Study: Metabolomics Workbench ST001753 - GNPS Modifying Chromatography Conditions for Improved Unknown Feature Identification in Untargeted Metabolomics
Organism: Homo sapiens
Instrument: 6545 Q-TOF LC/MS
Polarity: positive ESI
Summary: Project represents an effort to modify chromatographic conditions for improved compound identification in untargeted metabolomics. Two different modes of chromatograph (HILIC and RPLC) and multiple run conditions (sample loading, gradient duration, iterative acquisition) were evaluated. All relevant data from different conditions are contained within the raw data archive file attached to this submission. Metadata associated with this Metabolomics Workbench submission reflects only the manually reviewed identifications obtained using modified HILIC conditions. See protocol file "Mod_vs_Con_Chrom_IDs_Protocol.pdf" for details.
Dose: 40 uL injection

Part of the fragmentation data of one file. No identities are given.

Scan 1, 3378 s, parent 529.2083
307.166 7
309.182 1
353.172 33
354.175 4
483.199 2
485.213 1
529.204 100

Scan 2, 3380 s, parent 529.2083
199.020 1
307.166 6
309.184 1
353.171 35
354.176 2
483.199 2
485.216 1
529.204 100

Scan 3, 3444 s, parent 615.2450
273.084 2
286.126 2
299.139 1
303.131 1
329.112 2
493.202 1
554.311 1
556.224 1
597.235 2
615.242 100

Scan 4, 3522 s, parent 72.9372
45.034 13
55.017 3
55.934 96
56.057 2
56.940 3
57.057 7
72.937 100

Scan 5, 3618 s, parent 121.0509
43.031 4
52.020 4
65.041 100
67.031 21
77.040 6
79.056 3
93.036 15
94.042 59
121.053 92

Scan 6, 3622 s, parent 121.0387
65.057 100
67.047 6
93.053 16
94.060 19

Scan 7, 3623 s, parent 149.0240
65.057 100
93.053 53
121.050 32

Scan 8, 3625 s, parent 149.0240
65.057 100
93.053 56
121.049 34

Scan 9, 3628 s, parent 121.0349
52.028 3
65.049 100
67.040 13
93.045 15
94.051 42

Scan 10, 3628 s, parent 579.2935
171.018 10
189.028 6
301.154 100
302.156 11

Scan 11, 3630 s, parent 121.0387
43.031 5
52.020 10
65.041 96
67.031 35
77.041 4
93.036 12
94.042 100

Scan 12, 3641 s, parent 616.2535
299.138 3
300.110 3
301.117 5
302.121 6
525.210 4
543.220 8
554.251 4
598.240 47
599.246 19
616.251 100

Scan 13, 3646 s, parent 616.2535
301.118 6
302.122 5
330.117 3
525.211 6
543.223 9
554.251 3
581.239 3
598.240 50
599.246 17
616.251 100

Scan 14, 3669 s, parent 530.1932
190.086 9
341.112 100
342.109 11
355.188 22
395.124 7
409.136 4
471.149 8
484.181 6
512.181 18
530.190 46

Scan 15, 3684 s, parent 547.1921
325.146 13
343.119 9
371.156 25
385.170 5
413.165 10
431.174 15
459.166 17
487.158 19
529.204 9
547.192 100

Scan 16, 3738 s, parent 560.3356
60.083 3
86.098 7
104.108 91
105.111 2
184.074 82
258.110 2
524.312 9
542.324 100
543.328 11

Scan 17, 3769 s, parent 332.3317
58.067 4
119.088 100
212.240 16
214.255 3
332.333 17

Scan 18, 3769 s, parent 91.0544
41.041 12
51.025 6
63.025 7
65.041 100
91.057 58

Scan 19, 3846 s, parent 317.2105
91.054 55
121.101 63
135.116 81
145.101 55
147.078 75
159.079 60
159.118 67
271.202 69
299.201 62
317.209 100

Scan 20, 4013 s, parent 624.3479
255.210 85
256.214 100
273.222 43
274.224 63
412.293 25
430.301 35
448.314 25
449.251 34
450.257 82
624.347 21

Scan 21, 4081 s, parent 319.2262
43.054 17
45.034 86
55.054 7
57.070 41
69.070 8
71.085 23
85.100 7
89.060 33
149.095 7
319.223 100

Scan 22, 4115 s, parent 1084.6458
104.107 6
105.110 1
184.073 3
524.311 1
542.323 13
543.326 12
544.328 1
645.421 1
646.426 1
1084.643 100

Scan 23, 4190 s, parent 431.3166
97.065 38
177.128 31
253.194 46
271.205 100
355.264 19
367.299 24
377.282 21
395.295 66
413.305 77
431.312 56

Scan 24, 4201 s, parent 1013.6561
86.098 1
104.107 5
184.073 16
494.324 18
495.326 2
520.339 15
521.342 2
534.358 1
623.440 2
1013.656 100

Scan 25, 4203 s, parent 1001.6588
86.097 1
104.107 4
184.074 12
464.314 1
482.324 15
483.327 1
520.340 14
521.342 1
623.438 1
1001.657 100

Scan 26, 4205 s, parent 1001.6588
86.096 1
104.107 3
184.073 12
464.314 1
482.324 14
483.327 1
520.340 13
521.342 1
623.439 1
1001.658 100

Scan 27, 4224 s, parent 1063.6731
184.072 21
185.074 1
520.338 15
521.338 1
544.339 15
545.341 3
558.356 1
566.322 2
567.321 1
1063.671 100

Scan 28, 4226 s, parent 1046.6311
184.073 22
185.076 3
544.339 93
545.342 100
546.345 5
566.318 3

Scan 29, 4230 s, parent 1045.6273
184.074 13
544.339 100
545.341 7
590.320 12
591.325 16

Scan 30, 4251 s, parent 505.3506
235.127 2
239.160 16
289.177 98
290.179 6
319.223 3
487.340 9
488.337 2
505.349 100

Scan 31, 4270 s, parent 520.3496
60.081 2
86.097 6
104.108 91
184.075 100
258.110 2
502.330 13

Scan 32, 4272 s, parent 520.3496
60.081 2
86.097 6
104.108 91
184.075 100
258.111 2
502.330 13

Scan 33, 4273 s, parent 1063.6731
104.107 7
184.073 3
502.330 1
520.340 13
521.343 1
544.340 14
545.342 1
623.439 1
647.438 1
1063.673 100

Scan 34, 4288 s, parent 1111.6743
104.107 6
184.073 3
544.339 12
545.342 1
550.326 1
568.339 12
569.342 1
647.436 1
671.436 1
1111.671 100

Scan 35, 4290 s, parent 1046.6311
104.107 10
184.072 8
520.340 27
521.343 27
527.335 4
544.339 87
545.343 100
546.340 5
568.338 19
569.342 21

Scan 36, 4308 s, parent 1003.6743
104.106 6
184.073 18
496.338 16
497.342 1
508.338 15
509.341 1
518.323 1
519.317 1
599.439 1
1003.669 100

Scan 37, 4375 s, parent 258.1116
45.033 2
60.080 5
71.073 7
86.097 22
104.107 100
125.000 21
155.008 3
184.073 8

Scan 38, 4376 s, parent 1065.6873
60.082 1
104.107 9
184.074 5
496.339 19
552.346 1
570.355 19
571.359 2
599.444 2
673.460 1
1065.686 100

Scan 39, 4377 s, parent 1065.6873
104.107 7
184.075 4
478.332 1
496.340 16
497.344 1
570.355 15
571.360 1
599.440 1
673.453 1
1065.688 100

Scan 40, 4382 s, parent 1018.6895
104.107 10
184.073 11
478.328 1
496.338 13
497.342 8
522.355 7
523.359 7
991.669 3
992.674 1
1018.690 100

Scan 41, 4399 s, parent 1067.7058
104.107 4
184.073 10
522.354 13
523.356 1
528.343 1
546.354 13
547.359 1
560.371 1
625.453 1
1067.703 100

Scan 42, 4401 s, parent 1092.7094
104.106 5
184.073 3
528.344 1
546.354 11
547.358 11
649.453 1
650.456 1
1092.706 100

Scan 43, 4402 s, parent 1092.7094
104.107 5
184.073 2
528.343 1
546.354 11
547.358 11
649.454 1
650.456 1
1092.706 100

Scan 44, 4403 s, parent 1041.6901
104.107 7
184.073 3
478.328 1
496.339 14
497.342 1
546.355 14
547.355 1
599.439 1
649.453 1
1041.688 100

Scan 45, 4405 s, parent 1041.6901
104.107 7
184.073 4
496.339 14
497.340 1
528.343 1
546.354 17
547.355 1
599.439 1
649.452 1
1041.688 100

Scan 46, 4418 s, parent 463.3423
85.064 18
99.080 16
163.147 17
313.215 15
363.252 47
399.327 18
409.310 37
427.318 35
445.330 44
463.337 100

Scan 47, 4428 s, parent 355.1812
113.975 18
127.991 22
141.970 56
155.987 72
170.002 100
184.018 54
198.034 27
212.048 33
226.064 31
253.088 20

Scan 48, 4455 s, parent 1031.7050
104.106 4
184.073 14
504.343 2
510.354 17
511.355 1
522.354 17
523.358 1
524.365 1
613.450 2
1031.702 100

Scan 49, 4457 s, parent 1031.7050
104.107 4
184.074 14
504.341 1
510.354 15
511.360 1
522.355 14
523.359 1
536.370 1
613.451 1
1031.702 100

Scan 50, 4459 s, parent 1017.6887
104.107 10
184.074 7
478.332 1
496.337 15
504.344 2
522.354 16
523.357 2
599.435 2
625.455 1
1017.684 100

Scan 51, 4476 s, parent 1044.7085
104.107 7
184.072 5
504.346 1
522.354 14
523.359 14
532.329 2
544.339 2
625.449 1
626.460 2
1044.703 100

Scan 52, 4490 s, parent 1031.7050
104.107 6
184.073 3
492.345 1
510.355 12
511.358 1
522.354 14
523.357 1
613.453 1
625.454 1
1031.703 100

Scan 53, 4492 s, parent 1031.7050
104.107 5
184.073 3
504.344 1
510.356 12
511.358 1
522.355 12
523.358 1
613.454 1
625.454 1
1031.705 100

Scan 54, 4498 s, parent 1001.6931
104.107 7
184.072 2
480.344 18
481.348 1
504.344 1
522.355 24
523.357 2
583.443 1
625.452 1
1001.693 100

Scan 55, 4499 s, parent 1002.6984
104.107 7
105.110 1
184.073 2
480.344 11
481.347 11
482.352 1
522.354 12
523.358 13
544.335 1
1002.696 100

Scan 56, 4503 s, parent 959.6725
104.107 8
184.074 3
480.344 14
522.355 100
523.357 9
959.678 18

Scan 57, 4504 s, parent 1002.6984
104.107 10
105.110 1
184.073 3
480.344 15
481.346 13
522.354 18
523.357 20
544.339 4
626.456 1
1002.695 100

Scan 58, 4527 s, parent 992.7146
104.107 11
105.110 1
184.072 1
482.360 14
483.363 15
484.365 1
504.340 1
510.353 5
511.358 5
992.711 100

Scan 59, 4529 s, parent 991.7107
104.107 10
184.071 1
482.359 30
483.362 1
492.341 1
504.343 1
510.354 10
585.458 1
613.455 1
991.708 100

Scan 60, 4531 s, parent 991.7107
104.107 15
184.074 2
482.360 33
483.364 3
496.370 1
504.341 3
510.354 11
585.458 2
613.454 1
991.706 100
